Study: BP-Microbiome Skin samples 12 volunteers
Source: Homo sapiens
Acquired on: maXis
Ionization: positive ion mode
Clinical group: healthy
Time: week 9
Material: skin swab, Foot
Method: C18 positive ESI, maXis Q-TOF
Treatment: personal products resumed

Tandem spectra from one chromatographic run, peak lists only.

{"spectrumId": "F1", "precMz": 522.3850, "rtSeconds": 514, "mz": [102.0933, 115.1140, 117.0910, 173.1509, 185.1316, 214.1562, 231.2035, 233.1802, 241.2026, 243.1744, 250.2076, 251.1990, 269.7172, 270.2332, 315.1894, 330.2406, 381.3198, 388.8592, 463.3696, 511.3796, 514.3599, 522.3890], "int": [490, 462, 574, 814, 592, 620, 555, 509, 592, 999, 472, 703, 527, 666, 509, 740, 453, 537, 444, 453, 462, 453]}

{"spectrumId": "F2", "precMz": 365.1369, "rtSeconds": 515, "mz": [85.9072, 90.9786, 109.0700, 127.0768, 173.0765, 184.8892, 214.9040, 226.9583, 226.9823, 228.9663, 235.8942, 236.9059, 290.2844, 347.3145, 349.3340, 363.1673, 363.2848, 365.1349], "int": [35, 383, 256, 314, 320, 256, 320, 232, 232, 215, 256, 285, 180, 256, 192, 87, 343, 999]}

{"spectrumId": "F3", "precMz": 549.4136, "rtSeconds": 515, "mz": [89.0593, 111.0722, 117.9617, 171.1154, 185.1209, 195.1053, 208.1360, 219.1268, 228.1278, 245.1374, 250.8779, 287.2138, 317.7145, 320.7584, 341.2996, 377.2191, 414.7686, 429.2785, 492.2413, 540.9055, 545.0013, 547.4311], "int": [722, 500, 547, 468, 515, 444, 436, 500, 682, 999, 460, 507, 563, 579, 476, 539, 563, 507, 523, 737, 507, 484]}

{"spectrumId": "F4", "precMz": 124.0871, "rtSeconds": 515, "mz": [123.9672, 124.0336, 124.0536, 124.0861, 124.1067], "int": [250, 183, 196, 999, 83]}

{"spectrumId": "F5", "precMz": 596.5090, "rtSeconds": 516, "mz": [89.0624, 99.1171, 135.1122, 163.1466, 166.0873, 169.2017, 183.1087, 184.8884, 187.9881, 189.1209, 197.2241, 257.2180, 265.2437, 315.2990, 329.3046, 355.7839, 397.3807, 445.2696, 458.7855, 561.3746, 579.4767, 596.5084], "int": [354, 828, 371, 360, 394, 365, 285, 308, 285, 297, 342, 337, 377, 411, 400, 303, 999, 337, 382, 303, 434, 497]}

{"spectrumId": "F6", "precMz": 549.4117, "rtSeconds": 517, "mz": [85.0965, 102.1275, 107.9642, 127.1480, 133.0910, 177.1114, 208.1445, 255.9791, 270.2333, 300.3031, 308.1844, 320.8615, 393.3094, 396.2915, 417.2424, 417.3846, 489.3300, 537.0434, 540.9155, 541.8961, 547.3936, 549.4106], "int": [639, 674, 592, 650, 859, 627, 686, 686, 569, 616, 581, 581, 627, 686, 743, 767, 627, 999, 755, 708, 755, 755]}

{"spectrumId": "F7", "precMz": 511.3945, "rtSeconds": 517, "mz": [83.0859, 97.0650, 115.1161, 117.0910, 121.0781, 135.0821, 161.0938, 165.1304, 175.0355, 175.1091, 213.1096, 283.1684, 284.8334, 291.2198, 297.1765, 305.2530, 348.1236, 444.8332, 454.3507, 464.4058, 494.2145, 494.4797], "int": [786, 706, 746, 773, 759, 653, 879, 746, 720, 706, 720, 639, 626, 706, 999, 639, 679, 639, 720, 613, 720, 773]}

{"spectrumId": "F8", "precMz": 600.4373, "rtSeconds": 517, "mz": [85.1002, 133.0864, 177.1220, 203.0538, 205.2408, 223.0668, 231.0464, 281.1715, 312.8293, 313.3146, 341.2920, 399.3882, 400.3820, 517.4394, 520.6459, 557.2371, 589.9370, 597.4689, 598.4534, 598.5627, 598.6356, 600.4335], "int": [462, 380, 619, 586, 363, 405, 380, 487, 388, 462, 471, 429, 372, 421, 611, 388, 405, 405, 611, 363, 537, 999]}

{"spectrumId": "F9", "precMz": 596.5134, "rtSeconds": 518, "mz": [75.9215, 137.1253, 145.0464, 146.0993, 175.1329, 252.8781, 262.7180, 265.1337, 286.8332, 310.8355, 329.3044, 340.2830, 352.3276, 389.0280, 397.3849, 398.3824, 398.4157, 480.7492, 506.5499, 513.2968, 547.3706, 596.5186], "int": [272, 239, 253, 282, 244, 263, 315, 258, 263, 315, 397, 268, 272, 244, 999, 502, 301, 268, 244, 296, 282, 406]}

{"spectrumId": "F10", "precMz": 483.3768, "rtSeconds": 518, "mz": [99.0512, 113.1348, 133.0841, 133.1025, 166.0899, 177.1247, 179.1172, 183.0737, 198.0430, 211.1361, 219.0973, 230.1559, 232.1294, 235.2077, 296.6833, 340.2004, 349.2262, 390.8455, 467.3538, 474.8571, 480.4137, 483.3762], "int": [327, 346, 999, 364, 364, 339, 327, 339, 408, 968, 383, 396, 377, 352, 333, 427, 446, 459, 346, 459, 352, 559]}

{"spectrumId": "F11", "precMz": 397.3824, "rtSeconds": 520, "mz": [109.1002, 124.1199, 133.1001, 141.0639, 145.1014, 147.1030, 191.1740, 199.0681, 219.2090, 237.0019, 238.9080, 264.1117, 278.0303, 297.2587, 301.2960, 350.8625, 378.7764, 395.2379, 395.3265, 395.3613, 395.3968, 397.3849], "int": [532, 395, 370, 395, 330, 451, 411, 395, 330, 516, 322, 322, 362, 411, 330, 322, 338, 338, 322, 411, 798, 999]}

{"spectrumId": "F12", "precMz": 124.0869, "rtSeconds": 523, "mz": [105.9553, 124.0860], "int": [144, 999]}

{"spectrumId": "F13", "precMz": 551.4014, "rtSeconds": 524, "mz": [87.0512, 97.1137, 109.0053, 115.1118, 117.0915, 135.1002, 146.0941, 158.1298, 173.1553, 174.1616, 185.1312, 206.8983, 214.1515, 269.7189, 272.1979, 293.2070, 298.2821, 330.2326, 337.2086, 366.2945, 548.4647, 549.4219], "int": [207, 234, 222, 999, 351, 318, 222, 200, 398, 200, 225, 213, 373, 213, 364, 194, 244, 213, 194, 247, 284, 222]}

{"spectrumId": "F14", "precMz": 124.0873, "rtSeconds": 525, "mz": [88.4536, 124.0891], "int": [202, 999]}

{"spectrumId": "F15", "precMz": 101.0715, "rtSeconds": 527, "mz": [78.8521, 101.0690], "int": [496, 999]}

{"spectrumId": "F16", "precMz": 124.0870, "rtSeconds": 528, "mz": [78.9369, 124.0863], "int": [93, 999]}

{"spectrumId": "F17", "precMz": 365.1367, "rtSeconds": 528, "mz": [90.9746, 158.9649, 175.1142, 181.0135, 184.8900, 227.9562, 250.8648, 266.1570, 295.0961, 296.8745, 317.2711, 320.2880, 320.8681, 321.0711, 322.3083, 327.1875, 363.1780, 365.1377], "int": [283, 925, 344, 338, 378, 324, 277, 310, 513, 243, 270, 297, 338, 128, 419, 230, 277, 999]}

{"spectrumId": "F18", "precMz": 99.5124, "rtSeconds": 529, "mz": [74.9390, 97.0120], "int": [641, 999]}

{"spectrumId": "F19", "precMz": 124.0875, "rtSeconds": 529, "mz": [124.0334, 124.0879, 124.2172], "int": [124, 999, 70]}

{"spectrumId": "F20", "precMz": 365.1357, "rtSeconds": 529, "mz": [90.9804, 117.0866, 158.9561, 180.0226, 184.8908, 198.8687, 251.0507, 261.1025, 280.8879, 294.9528, 298.8748, 306.2850, 317.1154, 317.8698, 319.0583, 320.8647, 323.0012, 325.2845, 325.3097, 347.3669, 363.2197, 365.1356], "int": [273, 138, 206, 161, 105, 101, 213, 146, 120, 172, 135, 210, 191, 123, 150, 150, 191, 112, 97, 168, 195, 999]}

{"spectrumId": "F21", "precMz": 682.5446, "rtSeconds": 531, "mz": [86.1079, 117.0908, 175.1321, 201.1628, 227.2000, 228.1813, 257.7820, 271.1158, 281.1010, 327.0785, 327.1083, 439.1992, 482.9082, 495.2647, 551.3271, 607.3849, 608.3983, 657.7651, 663.4542, 664.4582, 665.4479, 682.5349], "int": [331, 307, 341, 283, 400, 336, 312, 307, 263, 585, 263, 297, 356, 614, 336, 521, 263, 268, 999, 463, 268, 361]}

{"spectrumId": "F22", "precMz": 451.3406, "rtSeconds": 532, "mz": [101.0574, 107.9640, 111.0456, 161.1036, 177.0028, 179.1143, 184.8940, 195.1245, 218.9293, 229.1825, 279.1847, 284.8223, 320.8789, 405.3571, 407.3688, 420.2481, 420.3133, 421.1941, 426.6828, 433.3568, 433.4189, 451.3417], "int": [280, 163, 326, 189, 275, 219, 311, 240, 280, 224, 306, 158, 372, 316, 265, 296, 275, 285, 204, 255, 153, 999]}

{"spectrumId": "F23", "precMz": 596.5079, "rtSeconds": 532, "mz": [90.9785, 133.0885, 165.0945, 169.2143, 177.1128, 203.1130, 248.8664, 296.1968, 313.1559, 327.1984, 338.1516, 342.7732, 397.3840, 406.8233, 416.7751, 472.2866, 551.3954, 578.5007, 579.4707, 593.3984, 594.4804, 596.5154], "int": [357, 192, 204, 207, 211, 227, 207, 219, 188, 204, 192, 184, 188, 250, 265, 184, 230, 181, 258, 215, 188, 999]}

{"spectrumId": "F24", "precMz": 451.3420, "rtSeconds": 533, "mz": [90.9765, 97.0648, 111.0405, 131.0620, 134.0878, 161.0959, 180.1219, 184.9311, 205.2460, 226.9487, 239.1534, 291.8708, 301.2781, 365.3175, 386.8148, 407.8179, 408.3359, 409.2000, 433.3540, 435.3615, 449.2791, 451.3381], "int": [452, 530, 530, 478, 478, 460, 443, 348, 356, 443, 443, 495, 417, 391, 408, 391, 530, 391, 504, 426, 365, 999]}

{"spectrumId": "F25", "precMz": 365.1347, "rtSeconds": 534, "mz": [91.0979, 158.9684, 161.0101, 184.8851, 208.8875, 210.8775, 219.0173, 226.9487, 281.1675, 287.6984, 295.0924, 295.1403, 347.3136, 363.3444, 365.1397], "int": [161, 517, 102, 322, 381, 364, 330, 305, 330, 601, 381, 372, 423, 330, 999]}

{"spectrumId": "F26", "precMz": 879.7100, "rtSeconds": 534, "mz": [101.0609, 161.1186, 191.0993, 221.1554, 231.0972, 240.2244, 290.2125, 309.2874, 310.2846, 411.8705, 415.2825, 434.2838, 451.2955, 451.3451, 452.3519, 453.3460, 469.3665, 496.9881, 753.3090, 851.2072, 859.6144, 876.6449], "int": [460, 467, 401, 408, 467, 460, 427, 401, 421, 394, 440, 467, 440, 999, 677, 408, 539, 467, 453, 493, 401, 598]}

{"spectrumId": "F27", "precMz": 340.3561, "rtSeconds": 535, "mz": [163.0775, 173.0995, 206.8925, 218.9142, 245.8427, 269.2596, 271.0043, 307.8242, 313.8982, 338.1091, 338.3412, 340.3528], "int": [210, 254, 83, 250, 162, 228, 75, 320, 140, 223, 184, 999]}

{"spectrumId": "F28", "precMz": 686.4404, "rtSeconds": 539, "mz": [145.1085, 161.0835, 169.0463, 205.1410, 237.1535, 261.1091, 340.3339, 361.9291, 371.1659, 405.2212, 407.3810, 417.0999, 429.3892, 445.3193, 619.5194, 627.4813, 633.4160, 647.4501, 649.4714, 678.9231, 682.4862, 686.4374], "int": [221, 186, 139, 169, 194, 134, 139, 199, 134, 180, 197, 172, 137, 139, 134, 134, 188, 169, 137, 259, 183, 999]}

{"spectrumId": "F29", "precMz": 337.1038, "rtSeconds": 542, "mz": [101.0774, 132.9854, 151.0982, 170.9670, 213.1123, 224.0951, 227.1707, 230.9767, 242.8477, 268.9797, 300.8095, 318.3522, 319.2857, 333.3799, 335.1826, 337.1015], "int": [291, 354, 472, 390, 354, 164, 154, 236, 463, 91, 245, 608, 390, 182, 318, 999]}

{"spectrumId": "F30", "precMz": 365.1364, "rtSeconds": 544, "mz": [135.1143, 157.8028, 158.9574, 160.0331, 184.8881, 209.1033, 226.9550, 233.9074, 239.0338, 252.8810, 256.9244, 262.8885, 282.8872, 293.8954, 296.9158, 298.8612, 301.0543, 343.8562, 348.3014, 353.1075, 363.1820, 365.1343], "int": [428, 375, 535, 366, 981, 544, 419, 357, 392, 330, 330, 401, 464, 401, 508, 562, 401, 401, 401, 446, 419, 999]}

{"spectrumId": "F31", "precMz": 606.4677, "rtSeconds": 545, "mz": [115.0754, 115.1128, 116.1163, 117.0899, 173.1547, 174.1378, 197.0786, 203.0336, 233.1721, 241.2023, 243.1732, 269.7200, 275.2196, 322.2655, 350.2591, 356.7888, 386.7955, 405.3290, 422.3493, 462.8728, 515.8978, 604.5295], "int": [316, 455, 372, 361, 999, 411, 350, 344, 377, 394, 383, 322, 361, 344, 355, 377, 339, 328, 344, 483, 411, 511]}

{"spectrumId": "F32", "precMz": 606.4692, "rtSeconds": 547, "mz": [115.1137, 116.1135, 117.0928, 173.1546, 174.1449, 175.1310, 185.1437, 214.1569, 231.1951, 232.1865, 233.1745, 243.1767, 269.7221, 270.2193, 272.1934, 272.7004, 365.2907, 597.9661, 598.4544, 600.4378, 600.9308, 606.4711], "int": [664, 250, 331, 999, 248, 294, 209, 510, 388, 255, 507, 225, 836, 241, 301, 269, 218, 220, 243, 344, 344, 338]}

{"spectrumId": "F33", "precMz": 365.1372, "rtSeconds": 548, "mz": [90.9728, 158.9661, 161.1012, 163.0397, 184.8931, 204.0036, 218.9117, 226.8951, 226.9550, 226.9849, 227.9564, 245.8401, 252.8810, 285.2560, 297.0974, 304.8222, 319.2821, 323.2514, 338.9454, 347.8600, 360.0482, 365.1370], "int": [345, 727, 433, 485, 433, 184, 198, 257, 353, 375, 323, 147, 316, 360, 500, 44, 287, 264, 44, 345, 154, 999]}

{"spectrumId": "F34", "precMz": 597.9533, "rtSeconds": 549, "mz": [115.1125, 116.1186, 117.0920, 117.1212, 118.0934, 133.0870, 173.1287, 173.1552, 190.9055, 206.8902, 214.1615, 260.2364, 267.0923, 269.7149, 287.1800, 291.2232, 316.8150, 358.2704, 395.3756, 430.9357, 460.7589, 594.9110], "int": [999, 335, 358, 352, 352, 324, 346, 545, 380, 318, 426, 324, 352, 392, 420, 324, 318, 414, 363, 386, 358, 335]}

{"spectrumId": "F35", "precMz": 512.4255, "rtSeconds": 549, "mz": [113.0558, 133.1024, 135.0059, 151.1179, 158.9688, 180.0335, 190.9073, 193.0753, 211.1311, 211.1813, 212.1396, 218.9193, 258.9232, 267.1605, 306.9050, 377.2305, 388.8789, 394.2917, 397.2340, 427.7435, 465.3917, 510.3927], "int": [243, 270, 292, 351, 243, 292, 225, 266, 999, 292, 292, 243, 234, 243, 243, 257, 216, 252, 257, 369, 428, 288]}

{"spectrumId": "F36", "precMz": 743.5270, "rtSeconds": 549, "mz": [101.0651, 107.9704, 123.0923, 175.0382, 183.1032, 190.9102, 208.8937, 228.2135, 245.1551, 283.0480, 301.2168, 330.7358, 411.3069, 423.3229, 525.8480, 620.4061, 722.4625, 725.4632, 736.5134, 739.5347, 741.5501, 743.5255], "int": [277, 277, 242, 264, 299, 233, 255, 273, 321, 233, 286, 321, 277, 229, 238, 255, 238, 238, 233, 251, 246, 999]}

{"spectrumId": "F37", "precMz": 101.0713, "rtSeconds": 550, "mz": [83.0605, 101.0716], "int": [425, 999]}

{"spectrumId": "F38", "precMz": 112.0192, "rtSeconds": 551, "mz": [79.4979, 92.5114, 99.5122, 100.5108, 101.5077, 106.0129, 108.5181, 109.5148], "int": [429, 367, 515, 999, 921, 468, 866, 492]}

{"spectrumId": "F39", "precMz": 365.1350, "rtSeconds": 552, "mz": [89.0624, 90.9786, 151.0935, 158.9664, 158.9864, 182.8882, 184.8884, 185.8898, 224.0924, 226.9463, 229.0926, 243.0928, 250.8559, 252.8687, 252.9003, 282.3395, 296.8717, 331.7273, 347.3379, 347.3898, 365.1337], "int": [389, 374, 195, 328, 400, 292, 287, 143, 220, 67, 328, 169, 169, 261, 154, 236, 159, 31, 220, 56, 999]}

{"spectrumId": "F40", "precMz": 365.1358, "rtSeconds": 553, "mz": [90.9773, 152.9145, 160.9828, 169.1990, 179.1863, 184.8856, 198.8802, 248.8918, 252.8812, 268.8952, 284.2935, 296.3033, 298.8571, 303.0688, 322.3124, 347.2785, 348.3314, 363.2164, 365.1400], "int": [159, 81, 135, 165, 213, 30, 105, 129, 156, 42, 96, 123, 318, 162, 144, 156, 99, 117, 999]}

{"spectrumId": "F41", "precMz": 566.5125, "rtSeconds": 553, "mz": [98.1255, 126.0051, 132.9878, 171.1361, 189.1619, 196.1006, 206.8988, 226.9515, 236.2087, 252.2683, 262.2220, 262.2542, 263.2337, 276.2632, 280.2596, 282.2786, 294.3015, 330.2118, 547.3333, 548.5534, 564.5345, 566.5187], "int": [500, 537, 657, 564, 481, 592, 481, 721, 527, 574, 675, 472, 518, 500, 583, 481, 592, 666, 472, 527, 527, 999]}

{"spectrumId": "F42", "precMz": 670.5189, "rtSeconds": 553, "mz": [119.0871, 161.1266, 162.0793, 165.0564, 190.9240, 211.0888, 235.0979, 240.8416, 280.8983, 284.2634, 293.1567, 300.2618, 319.0658, 351.2611, 387.3046, 411.3644, 412.3678, 455.3598, 603.7634, 606.4960, 613.5524, 668.4548], "int": [652, 619, 652, 543, 662, 793, 619, 586, 662, 586, 565, 619, 630, 673, 684, 565, 554, 608, 597, 999, 565, 640]}

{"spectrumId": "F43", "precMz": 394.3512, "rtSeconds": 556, "mz": [90.9760, 113.1324, 123.1163, 124.8427, 138.9022, 158.9619, 184.8825, 193.2075, 195.1243, 196.9139, 226.9514, 242.8412, 258.8971, 267.0950, 282.8167, 337.1030, 337.2672, 378.3232, 392.3276, 394.3486], "int": [379, 515, 372, 143, 217, 571, 168, 279, 310, 149, 515, 285, 180, 236, 292, 316, 186, 161, 236, 999]}

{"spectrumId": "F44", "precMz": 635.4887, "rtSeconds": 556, "mz": [97.0629, 115.1095, 117.0956, 133.0838, 164.9258, 166.1330, 192.1010, 231.1910, 268.1649, 269.7101, 298.7372, 321.8230, 362.9263, 487.3610, 558.4286, 589.6461, 601.4777, 627.4756, 632.4451, 633.4341, 633.8507, 635.4958], "int": [566, 999, 760, 557, 469, 760, 460, 477, 469, 477, 663, 469, 477, 601, 530, 495, 460, 513, 592, 477, 575, 699]}

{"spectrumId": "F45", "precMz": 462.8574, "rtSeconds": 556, "mz": [85.0982, 90.9803, 109.0967, 121.9917, 151.0931, 158.9685, 193.0666, 212.0339, 226.9491, 227.0536, 229.0529, 275.1634, 294.9321, 296.8744, 352.1589, 352.7993, 371.0966, 376.1648, 395.8754, 442.3286, 447.4272, 461.2701], "int": [476, 777, 491, 516, 333, 531, 404, 396, 999, 325, 325, 309, 325, 365, 301, 721, 412, 349, 317, 357, 333, 412]}

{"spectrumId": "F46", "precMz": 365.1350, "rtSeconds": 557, "mz": [80.9488, 89.0603, 90.9766, 111.1139, 147.1100, 177.1165, 184.8897, 196.8638, 198.8659, 226.9499, 252.8753, 319.2749, 320.8695, 347.3077, 350.2889, 365.1371], "int": [342, 325, 205, 337, 308, 360, 474, 200, 388, 331, 274, 234, 491, 251, 337, 999]}

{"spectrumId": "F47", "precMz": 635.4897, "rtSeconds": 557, "mz": [115.1125, 116.1168, 117.0903, 158.9636, 175.1339, 298.7428, 302.8262, 309.2388, 327.7559, 367.2620, 379.8794, 381.3492, 429.2841, 453.3465, 504.3591, 576.4937, 599.4815, 602.5030, 627.9841, 629.4545, 633.4240, 635.4951], "int": [999, 385, 855, 385, 331, 632, 313, 403, 764, 337, 319, 361, 319, 337, 319, 409, 319, 319, 337, 427, 373, 716]}

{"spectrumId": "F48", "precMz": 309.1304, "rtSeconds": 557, "mz": [90.9747, 151.0102, 158.9611, 161.0582, 184.8880, 197.0898, 240.8906, 252.8303, 283.8475, 307.1136, 307.1484, 307.2320, 309.1277], "int": [438, 438, 464, 53, 149, 324, 412, 228, 438, 307, 438, 421, 999]}

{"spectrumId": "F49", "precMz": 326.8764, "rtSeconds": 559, "mz": [90.9740, 158.9613, 184.1697, 190.8989, 212.8858, 245.8835, 255.1525, 267.1633, 282.8435, 283.1780, 306.6816, 307.1762, 312.0803, 318.6819, 325.2692], "int": [558, 999, 326, 376, 217, 413, 275, 275, 348, 319, 485, 420, 188, 43, 384]}

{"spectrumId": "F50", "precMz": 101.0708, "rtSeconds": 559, "mz": [100.0925, 101.0728, 101.1313], "int": [287, 999, 69]}

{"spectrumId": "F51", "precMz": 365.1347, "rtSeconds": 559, "mz": [170.0920, 184.8907, 196.0975, 226.9524, 227.9592, 228.9507, 236.0617, 295.0858, 296.2617, 299.2082, 320.8700, 325.0765, 326.2460, 348.3085, 365.1348], "int": [205, 118, 103, 152, 201, 201, 76, 220, 171, 49, 198, 144, 129, 87, 999]}

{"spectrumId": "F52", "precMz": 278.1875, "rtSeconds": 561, "mz": [82.9426, 90.9765, 116.9918, 149.0195, 167.0335, 178.0753, 191.0872, 205.1065, 210.9064, 213.8555, 215.8836, 218.2325, 225.9017, 233.1309, 253.9597, 256.8475, 261.8963, 278.1900], "int": [268, 67, 216, 283, 237, 247, 757, 206, 263, 190, 201, 139, 139, 258, 288, 211, 196, 999]}

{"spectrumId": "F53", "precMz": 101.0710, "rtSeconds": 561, "mz": [90.8193, 101.0713], "int": [225, 999]}

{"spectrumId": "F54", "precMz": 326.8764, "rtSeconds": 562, "mz": [90.9755, 151.1446, 158.9618, 188.9075, 190.9155, 233.9044, 236.1443, 238.9078, 242.2718, 243.8791, 250.8618, 279.9127, 284.8096, 325.1986], "int": [616, 266, 999, 246, 350, 337, 253, 221, 97, 285, 260, 253, 266, 376]}

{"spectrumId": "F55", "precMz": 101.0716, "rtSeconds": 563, "mz": [91.8301, 101.0701], "int": [148, 999]}

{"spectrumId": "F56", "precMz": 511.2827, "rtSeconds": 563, "mz": [103.9091, 120.9885, 142.9394, 142.9686, 144.9393, 148.0376, 158.9664, 160.9523, 167.1676, 168.9199, 174.9961, 175.0382, 216.9429, 260.8397, 276.1873, 283.1585, 306.9539, 308.8794, 377.9066, 483.7833, 494.4180, 508.3994], "int": [243, 138, 999, 186, 270, 169, 169, 172, 216, 152, 260, 243, 219, 145, 149, 152, 196, 182, 142, 149, 142, 209]}

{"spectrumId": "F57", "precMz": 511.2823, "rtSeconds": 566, "mz": [120.9861, 142.9377, 144.9337, 160.9447, 182.9013, 183.1703, 184.8854, 193.1579, 199.0819, 211.0943, 216.9203, 218.9205, 242.9498, 282.8972, 283.1848, 295.2055, 296.8780, 302.8020, 358.1758, 376.8170, 385.8969, 470.3834], "int": [266, 999, 247, 261, 336, 233, 458, 210, 196, 261, 224, 331, 247, 247, 397, 205, 243, 303, 233, 275, 196, 210]}

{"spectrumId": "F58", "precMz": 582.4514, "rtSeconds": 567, "mz": [89.0594, 133.0851, 164.9195, 183.2077, 184.8976, 226.9527, 238.9105, 253.8837, 284.8159, 284.8461, 298.2836, 313.2646, 326.3125, 346.9591, 383.3039, 463.8394, 475.0853, 539.3248, 563.4822, 564.5141, 579.4566, 580.4859], "int": [999, 518, 830, 482, 490, 803, 535, 526, 767, 410, 419, 419, 455, 410, 419, 464, 705, 518, 955, 535, 464, 553]}

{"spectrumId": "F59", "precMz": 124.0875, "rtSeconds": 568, "mz": [105.9565, 124.0874], "int": [100, 999]}

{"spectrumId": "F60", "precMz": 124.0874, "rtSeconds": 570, "mz": [123.0901, 123.9639, 124.0372, 124.0646, 124.0881], "int": [88, 91, 221, 152, 999]}

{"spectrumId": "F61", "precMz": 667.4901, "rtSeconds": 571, "mz": [101.0775, 115.1111, 117.0933, 141.1678, 171.1803, 173.1517, 214.1578, 226.9509, 243.1730, 291.2129, 296.2449, 298.7364, 302.1488, 348.2867, 368.7610, 405.3214, 461.0872, 464.3671, 656.4767, 665.0105, 665.5310, 667.4859], "int": [400, 519, 373, 443, 389, 999, 389, 383, 346, 508, 346, 475, 335, 373, 335, 346, 340, 373, 367, 545, 405, 594]}

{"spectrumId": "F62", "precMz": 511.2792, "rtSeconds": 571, "mz": [90.9804, 120.9818, 129.9812, 133.0817, 136.0727, 142.9395, 158.9587, 183.2108, 184.8892, 186.9292, 191.0255, 201.1207, 216.9241, 221.1410, 252.8779, 268.8820, 273.7970, 298.8647, 306.8909, 318.0580, 418.7867, 465.3829], "int": [224, 177, 251, 239, 197, 999, 185, 166, 266, 177, 239, 185, 220, 266, 181, 177, 181, 185, 189, 170, 174, 170]}

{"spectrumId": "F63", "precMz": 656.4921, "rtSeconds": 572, "mz": [142.9447, 168.0476, 238.8219, 239.1692, 266.2449, 301.7171, 302.9303, 316.8414, 319.8900, 328.7394, 350.2483, 375.2098, 377.2496, 413.3694, 444.7450, 490.7820, 505.3287, 582.8987, 589.4717, 640.9533, 648.6716, 656.4922], "int": [583, 666, 770, 697, 624, 552, 520, 666, 583, 624, 645, 572, 614, 572, 541, 677, 718, 520, 603, 520, 531, 999]}
